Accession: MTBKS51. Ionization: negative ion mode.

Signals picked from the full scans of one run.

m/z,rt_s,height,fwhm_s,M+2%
125.872,334,8.1e0,4,-
663.179,334,4.1e0,5,-
179.107,335,9.1e0,3,-
190.925,335,7.1e0,4,-
431.136,335,1.7e1,4,-
577.167,335,9.1e0,4,-
112.988,336,1.2e1,6,-
526.181,337,5.1e0,5,-
135.902,338,4.1e0,9,-
775.287,338,1.9e1,7,-
144.921,338,6.3e0,7,-
225.112,339,2.6e1,3,-
387.166,339,2.0e1,4,-
206.974,339,1.4e1,13,-
805.295,340,1.7e1,2,-
747.314,340,5.1e0,5,-
962.278,340,1.8e1,4,-
103.921,340,9.1e0,5,-
1060.359,340,4.1e0,5,-
102.947,341,2.3e1,15,-
641.081,341,9.1e0,3,-
118.994,341,9.1e0,5,-
385.155,341,6.1e0,5,-
678.142,341,1.3e1,5,-
573.150,342,9.1e0,4,-
178.976,342,1.1e1,8,-
857.327,342,5.1e0,5,-
745.293,343,1.3e1,4,-
522.348,343,8.1e0,4,-
427.155,343,4.3e1,6,-
510.087,343,3.2e1,5,-
521.338,343,2.8e1,5,-
776.316,343,2.7e1,4,-
494.118,344,1.8e1,5,-
577.307,344,1.1e1,5,-
559.298,344,1.0e1,6,-
223.065,345,4.3e1,5,-
717.084,345,2.2e1,4,-
708.094,345,2.0e1,4,-
115.921,345,1.8e1,3,-
734.101,345,1.0e1,6,-
808.029,345,8.1e0,4,-
930.213,346,6.1e0,5,-
590.158,347,1.1e1,3,-
100.934,348,1.8e1,12,-
117.931,348,1.1e1,3,-
137.010,348,4.5e1,31,-
183.016,349,1.3e1,8,-
306.085,349,1.0e1,5,-
112.985,349,7.9e0,7,-
145.928,350,6.2e0,4,-
128.933,350,3.0e0,4,-
522.328,351,1.1e1,3,-
117.925,351,1.0e1,3,-
125.873,352,1.5e1,8,-
102.947,352,2.2e1,4,-
179.110,352,1.3e1,6,-
451.225,353,4.0e1,5,-
546.108,353,2.1e1,6,-
162.980,353,8.1e0,4,-
114.935,353,7.4e0,5,-
547.097,353,1.2e1,4,-
114.928,353,7.1e0,4,-
592.176,354,2.2e1,3,-
787.217,354,7.1e0,5,-
461.113,354,6.1e0,5,-
713.195,354,6.6e0,4,-
853.369,354,5.1e0,3,-
732.086,354,4.1e0,5,-
383.123,355,1.1e1,5,-
961.254,356,1.4e1,3,-
757.237,356,5.1e0,5,-
521.330,356,3.3e1,8,-
944.317,356,6.1e0,9,-
1072.337,356,3.0e0,4,-
519.318,357,4.2e1,9,-
146.939,357,1.3e1,3,-
791.309,357,1.0e1,6,-
134.988,357,1.0e1,25,-
306.075,357,8.1e0,4,-
929.343,357,4.1e0,4,-
103.924,358,1.4e1,5,-
807.224,358,9.9e0,5,-
815.237,358,4.1e0,5,-
971.223,359,1.4e1,5,-
745.346,359,9.7e0,3,-
112.987,359,6.1e0,2,-
428.105,360,2.9e1,7,-
578.029,360,2.6e1,5,-
837.318,360,1.2e1,7,-
953.228,360,4.4e1,4,-
532.028,360,3.0e1,4,-
1022.138,360,1.8e1,3,-
471.189,360,9.1e0,7,-
692.948,360,7.1e0,5,-
556.058,361,3.1e1,6,-
496.104,361,2.6e1,8,-
206.974,361,2.0e1,10,-
152.890,361,1.3e1,4,-
600.999,361,5.1e0,6,-
